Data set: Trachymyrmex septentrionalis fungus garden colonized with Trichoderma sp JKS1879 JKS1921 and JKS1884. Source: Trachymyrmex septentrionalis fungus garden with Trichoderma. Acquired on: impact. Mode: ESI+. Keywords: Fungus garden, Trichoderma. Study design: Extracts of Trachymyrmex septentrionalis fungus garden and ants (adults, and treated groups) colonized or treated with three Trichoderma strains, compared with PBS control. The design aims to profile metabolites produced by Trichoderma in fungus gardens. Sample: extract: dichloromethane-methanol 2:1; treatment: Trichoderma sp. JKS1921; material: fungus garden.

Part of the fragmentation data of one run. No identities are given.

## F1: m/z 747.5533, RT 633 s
* 207.1022/84
* 307.1611/21
* 319.2189/23
* 337.2347/22
* 367.1920/30
* 389.2408/31
* 421.2197/20
* 433.3047/999
* 434.3095/291
* 435.3141/63
* 449.2560/25
* 449.3070/24
* 451.3159/36
* 492.3199/166
* 493.3206/86
* 505.3279/133
* 506.3258/51
* 524.3046/35
* 575.4080/21
* 617.4153/434
* 618.4210/186
* 619.4249/40
* 729.5521/43
* 730.5308/23
* 747.5530/181

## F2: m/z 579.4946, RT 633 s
* 95.0913/16
* 268.2925/15
* 270.3148/18
* 277.2917/9
* 281.2887/11
* 282.2866/24
* 283.2806/8
* 284.2926/10
* 284.3338/11
* 285.3316/10
* 296.3329/20
* 300.3247/23
* 301.3263/23
* 323.3448/9
* 325.3704/9
* 326.3437/7
* 326.3744/22
* 342.3727/8
* 344.3320/9
* 352.3901/15
* 562.6321/21
* 576.5023/8
* 576.6382/21
* 577.6406/20
* 579.4938/999

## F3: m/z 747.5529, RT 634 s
* 207.1000/75
* 316.1644/27
* 433.3072/999
* 434.3083/292
* 435.3073/46
* 451.3183/33
* 492.3207/21
* 505.3145/22
* 547.3630/21
* 599.4070/33
* 617.4152/605
* 618.4179/232
* 619.4257/50
* 747.5544/139

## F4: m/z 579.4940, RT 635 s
* 98.1044/55
* 155.1312/34
* 184.1540/37
* 230.1386/41
* 239.2353/63
* 256.2643/45
* 267.2517/35
* 268.2744/41
* 270.3069/61
* 274.9229/47
* 282.2903/157
* 284.2995/38
* 285.2982/36
* 285.3362/50
* 295.2932/54
* 296.3271/41
* 299.3331/36
* 300.3272/92
* 301.3344/43
* 312.3708/38
* 324.2997/38
* 352.3876/44
* 418.2966/38
* 466.4576/45
* 476.2899/42
* 511.3353/39
* 576.6460/53
* 577.6664/64
* 579.4913/999

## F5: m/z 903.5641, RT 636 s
* 459.2162/50
* 460.2248/240
* 461.2287/107
* 462.2281/27
* 488.2188/31
* 492.2505/268
* 493.2500/112
* 505.2228/120
* 506.2238/51
* 515.2410/60
* 516.2487/34
* 519.2381/272
* 520.2444/999
* 521.2473/323
* 522.2526/65
* 547.2637/60
* 548.2742/155
* 549.2771/64
* 574.2587/34
* 575.2628/144
* 576.2692/52
* 578.2841/32
* 593.2738/173
* 594.2823/64
* 606.2827/848
* 607.2856/262
* 608.2850/98
* 635.2864/118
* 636.2916/81
* 703.3456/57
* 704.3492/30
* 885.5563/72
* 886.5613/169
* 887.5669/101
* 888.5661/40
* 903.5648/920

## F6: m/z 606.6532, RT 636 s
* 109.1014/34
* 168.1433/33
* 201.1291/28
* 212.1192/28
* 268.2681/30
* 284.2974/35
* 296.3382/75
* 323.3302/72
* 324.3704/38
* 326.3419/38
* 327.3154/31
* 328.3563/33
* 340.3909/33
* 352.3910/129
* 354.3737/29
* 371.3538/28
* 372.1829/33
* 590.6246/33
* 590.6611/69
* 591.6507/55
* 604.5742/38
* 606.6533/999

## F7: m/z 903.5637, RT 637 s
* 459.2149/33
* 460.2218/208
* 461.2293/117
* 462.2307/41
* 473.2303/33
* 487.2145/38
* 492.2478/253
* 493.2547/107
* 505.2205/136
* 506.2290/74
* 515.2495/80
* 519.2368/290
* 520.1519/33
* 520.2455/999
* 521.2473/422
* 522.2547/65
* 533.2510/50
* 547.2692/68
* 548.2791/151
* 549.2825/73
* 575.2644/134
* 576.2565/65
* 578.2821/43
* 593.2709/110
* 594.2729/39
* 606.2847/746
* 607.2885/254
* 608.2919/91
* 635.2832/179
* 636.2914/58
* 703.3478/45
* 826.5435/43
* 885.5560/46
* 886.5670/135
* 887.5520/116
* 903.5695/583

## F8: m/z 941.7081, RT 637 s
* 247.1381/102
* 253.0693/99
* 317.2122/122
* 335.2224/277
* 461.3643/163
* 505.3331/99
* 517.3470/86
* 533.3785/117
* 541.3771/201
* 543.3541/88
* 557.3829/91
* 600.4009/155
* 629.4714/200
* 630.4824/119
* 683.4928/152
* 684.4873/137
* 685.4908/91
* 701.4929/402
* 702.5008/120
* 713.4889/120
* 714.5187/151
* 753.5392/114
* 765.5226/713
* 766.5316/260
* 767.5266/102
* 781.5370/99
* 835.6012/293
* 836.5915/183
* 837.6172/183
* 853.6227/999
* 854.6161/489
* 855.6200/254
* 905.6776/104
* 923.6843/113
* 924.7144/95
* 941.7100/197

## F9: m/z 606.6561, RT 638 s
* 267.2653/69
* 270.3164/69
* 294.3076/51
* 323.3274/74
* 352.3972/66
* 434.4651/50
* 590.6656/67
* 604.6459/75
* 606.6552/999

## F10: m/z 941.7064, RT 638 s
* 181.0471/152
* 240.0621/134
* 253.0729/167
* 317.2037/153
* 335.2164/519
* 336.2239/141
* 377.2684/188
* 447.3425/167
* 461.3675/299
* 541.3784/254
* 597.3745/146
* 600.4057/231
* 611.4638/136
* 629.4804/275
* 630.4771/229
* 667.4623/189
* 683.4793/209
* 684.4920/258
* 701.4993/600
* 713.4990/277
* 723.5153/154
* 724.5350/214
* 740.5986/228
* 741.5255/266
* 765.5211/656
* 766.5297/345
* 767.5353/136
* 835.6131/377
* 836.6111/366
* 837.6238/161
* 853.6194/999
* 854.6272/709
* 855.6295/243
* 923.7079/239
* 924.7195/152
* 941.7035/322

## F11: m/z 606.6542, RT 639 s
* 111.1192/61
* 284.3445/47
* 356.3928/61
* 401.1257/55
* 606.6516/999

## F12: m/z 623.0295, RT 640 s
* 129.9151/91
* 204.9736/124
* 227.9622/138
* 228.0013/108
* 245.9349/131
* 262.9352/98
* 282.2725/114
* 287.9459/160
* 291.9401/214
* 300.3245/221
* 307.9626/107
* 312.3695/93
* 332.9388/110
* 332.9647/95
* 351.9623/153
* 353.9653/133
* 373.9675/127
* 393.9643/295
* 395.9666/188
* 413.9736/210
* 415.9643/312
* 455.9821/226
* 457.9658/103
* 477.9865/408
* 478.9823/119
* 497.0189/95
* 540.0070/999
* 541.0101/229
* 558.0135/355
* 589.6135/95
* 620.5822/107
* 620.7082/760
* 621.4338/127
* 623.0385/562

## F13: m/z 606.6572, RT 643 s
* 109.1086/32
* 195.1346/35
* 221.1137/25
* 239.2351/24
* 266.2795/26
* 267.2776/57
* 282.3118/37
* 284.3390/24
* 287.3034/26
* 296.2948/35
* 300.3273/33
* 323.3300/54
* 333.9406/22
* 352.3894/84
* 355.3720/27
* 368.3889/24
* 401.2935/24
* 604.5333/25
* 604.6293/36
* 604.6761/30
* 606.6520/999

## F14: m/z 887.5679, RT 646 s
* 125.1023/58
* 163.1642/53
* 189.0130/57
* 282.9838/55
* 287.2045/53
* 355.0716/60
* 515.2353/84
* 536.4180/54
* 593.1974/53
* 885.7206/88
* 887.5787/999

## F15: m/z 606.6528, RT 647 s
* 109.1044/28
* 123.1239/25
* 266.2704/31
* 267.2744/57
* 282.2753/24
* 282.3221/29
* 284.3213/44
* 296.3265/40
* 298.3241/54
* 323.3079/24
* 323.3355/31
* 326.3820/30
* 340.3207/25
* 340.3907/38
* 352.3925/97
* 354.3794/44
* 368.3911/24
* 375.2265/27
* 603.3953/24
* 604.6277/58
* 606.6582/999

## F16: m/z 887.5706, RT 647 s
* 95.0920/49
* 177.1235/50
* 235.1362/49
* 270.0581/46
* 399.3407/43
* 517.2716/51
* 533.2757/55
* 575.6010/44
* 592.2605/49
* 593.2798/127
* 594.2736/51
* 595.4774/37
* 685.4441/38
* 758.6358/38
* 828.5398/46
* 884.7451/42
* 887.5756/999

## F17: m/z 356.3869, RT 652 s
* 268.3005/45
* 282.3145/135
* 300.3253/777
* 301.3326/101
* 310.3427/80
* 354.4086/999

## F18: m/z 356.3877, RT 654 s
* 282.3142/47
* 283.3209/21
* 300.3249/999
* 301.3277/230
* 310.3481/22
* 354.4070/420

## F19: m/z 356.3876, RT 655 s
* 282.3127/80
* 283.3226/30
* 300.3257/999
* 301.3287/256
* 302.3300/25
* 310.3433/29
* 354.4073/355
* 356.3828/21

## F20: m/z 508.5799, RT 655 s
* 256.2997/21
* 257.3070/6
* 284.3309/26
* 338.3788/9
* 356.3893/103
* 357.3935/28
* 506.5731/6
* 508.5799/999

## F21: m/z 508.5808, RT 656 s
* 256.3010/16
* 257.3054/7
* 284.3336/17
* 338.3772/9
* 356.3882/103
* 357.3918/11
* 506.5663/7
* 508.5806/999

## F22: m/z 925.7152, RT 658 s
* 317.2040/158
* 319.2252/144
* 335.2205/171
* 377.2499/111
* 450.2892/117
* 461.3676/198
* 502.3954/125
* 539.3724/135
* 613.4138/113
* 613.4810/441
* 614.4847/165
* 629.4753/212
* 630.4813/119
* 669.4712/207
* 670.4805/181
* 672.4933/175
* 685.4880/157
* 686.5073/144
* 699.5197/120
* 728.5500/115
* 756.5795/163
* 757.5957/129
* 774.5875/113
* 785.5767/159
* 795.6075/193
* 796.6381/291
* 797.6182/181
* 798.6392/123
* 809.6227/128
* 813.6183/181
* 837.6226/820
* 838.6265/446
* 839.6369/180
* 907.7094/467
* 908.7142/247
* 925.7065/999

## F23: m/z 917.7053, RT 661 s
* 181.0483/158
* 207.1004/179
* 253.0647/111
* 265.1380/166
* 280.1623/107
* 291.1974/157
* 295.1134/172
* 305.1365/104
* 405.2269/110
* 461.3541/153
* 477.3196/107
* 491.3331/118
* 501.3394/215
* 502.3503/115
* 549.3685/143
* 559.3906/107
* 560.3674/177
* 561.3705/115
* 577.3551/171
* 587.3954/139
* 613.4936/115
* 643.4477/266
* 644.4832/136
* 645.4630/119
* 661.4659/875
* 662.4639/417
* 673.4640/134
* 742.6074/168
* 769.5582/251
* 787.5717/407
* 788.5794/330
* 797.5883/255
* 798.5941/155
* 815.6016/316
* 816.6053/242
* 917.7086/999

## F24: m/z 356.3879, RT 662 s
* 198.2138/23
* 282.3181/70
* 283.3189/47
* 297.3285/24
* 300.2937/36
* 300.3268/591
* 301.3376/50
* 310.3482/74
* 311.3589/25
* 354.4097/999

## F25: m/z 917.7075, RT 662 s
* 207.0986/146
* 265.1361/95
* 337.2319/76
* 377.2649/175
* 389.2277/120
* 461.3662/166
* 501.3560/115
* 505.3377/77
* 533.3736/141
* 549.3596/79
* 559.3602/72
* 560.3795/90
* 573.3759/73
* 577.3695/126
* 578.3640/77
* 587.3912/73
* 617.4000/91
* 643.4521/193
* 644.4571/138
* 646.4614/88
* 661.4703/758
* 662.4667/289
* 673.4736/128
* 674.4738/128
* 675.4797/93
* 715.5806/87
* 758.5766/73
* 769.5613/233
* 770.5813/72
* 787.5645/343
* 788.5761/200
* 797.5979/160
* 798.5970/86
* 815.6042/566
* 816.5995/249
* 917.7024/999

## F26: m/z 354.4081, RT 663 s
* 97.1064/19
* 102.0988/14
* 221.1157/23
* 283.3238/13
* 300.3222/130
* 301.3230/16
* 310.3476/27
* 324.3697/13
* 338.3615/14
* 354.4073/999

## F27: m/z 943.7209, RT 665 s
* 240.0643/212
* 253.0713/198
* 311.1149/130
* 335.2176/112
* 377.2669/204
* 379.2741/113
* 433.2481/176
* 461.3616/142
* 518.3521/108
* 527.3475/144
* 533.3760/122
* 541.3839/128
* 576.4040/145
* 599.3891/140
* 600.3926/197
* 613.4083/151
* 617.3961/108
* 627.4247/109
* 629.4757/254
* 631.4144/117
* 641.4719/123
* 642.4844/124
* 671.4916/202
* 683.4893/168
* 684.4954/222
* 701.4953/217
* 702.5032/125
* 715.5030/143
* 729.4919/137
* 837.6050/178
* 838.6219/111
* 855.6415/999
* 856.6360/556
* 857.6408/184
* 925.7074/142
* 943.7242/354

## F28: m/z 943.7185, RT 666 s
* 181.0465/221
* 247.1327/160
* 263.1272/178
* 265.1364/215
* 310.1374/147
* 333.1980/160
* 335.2147/280
* 353.1560/148
* 365.2281/147
* 377.2613/258
* 378.2693/186
* 391.2786/159
* 449.2790/185
* 461.3578/539
* 462.3573/160
* 505.2728/259
* 517.3433/147
* 519.3658/185
* 533.3851/190
* 545.3655/165
* 557.3774/174
* 600.4047/218
* 613.3977/145
* 629.4789/202
* 656.4950/143
* 683.4836/201
* 684.4867/246
* 701.5027/451
* 713.4999/159
* 742.6143/202
* 771.5779/151
* 837.6123/291
* 838.6255/163
* 855.6376/999
* 856.6296/611
* 943.7191/471

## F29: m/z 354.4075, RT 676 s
* 279.1016/28
* 300.3260/70
* 310.3643/44
* 354.4072/999

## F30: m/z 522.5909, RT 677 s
* 123.0461/53
* 151.1518/51
* 239.2340/69
* 263.1520/32
* 268.3058/143
* 270.3132/97
* 282.3200/41
* 284.3348/53
* 296.3288/52
* 310.3467/79
* 328.3627/170
* 338.3765/36
* 356.3911/46
* 357.4009/35
* 370.3931/47
* 371.4020/59
* 375.4620/36
* 506.5670/58
* 520.5680/58
* 520.5951/64
* 522.5928/999

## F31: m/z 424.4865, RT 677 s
* 123.0426/62
* 173.0113/57
* 173.2134/50
* 198.0883/52
* 198.2314/39
* 200.2344/69
* 282.3178/58
* 284.3282/125
* 285.3387/59
* 300.3232/157
* 312.3199/44
* 312.3637/65
* 324.3640/43
* 338.3832/58
* 340.3427/41
* 356.3875/47
* 422.4639/57
* 424.4833/999

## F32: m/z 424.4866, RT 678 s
* 125.0872/34
* 155.0111/48
* 163.1593/31
* 200.2372/31
* 226.2550/49
* 272.2918/70
* 284.3268/139
* 293.1411/46
* 300.3336/237
* 338.3738/36
* 340.3841/36
* 356.3902/46
* 366.2029/38
* 422.4731/31
* 424.4853/999

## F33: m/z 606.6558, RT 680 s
* 196.1988/31
* 235.0892/26
* 267.2725/83
* 282.3161/58
* 284.3046/26
* 284.3291/39
* 296.3301/67
* 297.3164/25
* 299.3287/25
* 323.3320/65
* 324.3332/33
* 326.3826/76
* 340.3886/61
* 352.3899/114
* 354.3711/36
* 356.4031/30
* 367.3290/25
* 370.3279/25
* 384.3415/30
* 449.4691/24
* 604.3560/28
* 604.6442/37
* 606.6555/999

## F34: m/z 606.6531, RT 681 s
* 95.0904/24
* 239.1307/20
* 243.2406/28
* 267.2708/106
* 268.2707/25
* 284.3296/37
* 296.3325/59
* 297.3334/33
* 299.2995/25
* 300.3389/28
* 323.3252/63
* 340.3901/64
* 352.3895/69
* 353.4076/36
* 354.3910/20
* 356.3856/51
* 590.6551/33
* 604.4327/21
* 604.6404/42
* 604.6716/42
* 606.6530/999

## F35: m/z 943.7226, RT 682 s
* 333.2018/63
* 449.2744/114
* 502.3555/84
* 543.3636/69
* 573.3779/69
* 578.3640/61
* 613.4844/65
* 615.4087/65
* 657.4818/68
* 661.4614/87
* 673.4660/108
* 674.4824/64
* 685.4609/999
* 686.4638/356
* 687.4672/74
* 701.4550/102
* 701.4967/163
* 702.4696/103
* 703.4825/80
* 779.6077/63
* 781.5951/175
* 782.6008/145
* 783.6019/140
* 795.6148/66
* 796.6185/61
* 797.6038/224
* 798.5867/76
* 813.5671/186
* 814.5942/72
* 815.5244/165
* 815.6028/582
* 816.6070/327
* 817.6259/60
* 908.7177/107
* 941.7023/126
* 943.7177/305

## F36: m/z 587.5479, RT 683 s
* 97.0826/20
* 230.0957/22
* 270.3156/19
* 284.3218/18
* 297.3369/16
* 317.1995/17
* 378.4189/18
* 558.5216/16
* 585.6024/18
* 587.5460/999

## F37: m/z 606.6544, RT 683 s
* 111.1188/28
* 267.2655/59
* 268.2740/45
* 282.2771/23
* 282.3169/74
* 285.3464/31
* 296.3325/138
* 299.3051/22
* 300.3326/39
* 310.3184/31
* 323.3008/49
* 323.3258/75
* 324.3322/31
* 327.3303/68
* 331.3274/25
* 338.3827/23
* 340.3818/23
* 352.3961/22
* 353.3962/43
* 354.4132/31
* 356.4006/25
* 380.3791/26
* 421.1405/22
* 590.6275/34
* 590.6573/29
* 592.6599/30
* 604.6595/36
* 606.6498/999

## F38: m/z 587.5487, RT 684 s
* 119.0924/10
* 137.1397/10
* 175.1101/12
* 184.0744/12
* 193.0863/23
* 200.0089/10
* 218.1291/11
* 284.3278/20
* 312.8938/9
* 340.3983/11
* 352.3890/9
* 409.2072/9
* 587.5472/999

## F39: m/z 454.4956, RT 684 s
* 130.1303/59
* 160.1718/56
* 171.0667/69
* 223.0939/49
* 226.2153/49
* 240.2467/56
* 283.3083/68
* 284.3353/178
* 285.3362/58
* 300.3236/125
* 301.3278/108
* 328.3628/70
* 329.3586/106
* 338.3746/127
* 354.3811/47
* 356.3856/90
* 396.4177/57
* 436.4472/49
* 452.4727/92
* 452.5164/999
* 454.4937/80

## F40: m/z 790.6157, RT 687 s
* 184.0768/116
* 185.0780/60
* 221.1226/29
* 261.2196/40
* 384.2445/32
* 403.2758/30
* 420.2736/285
* 422.2640/31
* 459.2302/35
* 529.1885/30
* 701.4932/30
* 722.6259/999
* 723.6448/519
* 724.6295/137
* 725.6299/39
* 788.5356/63
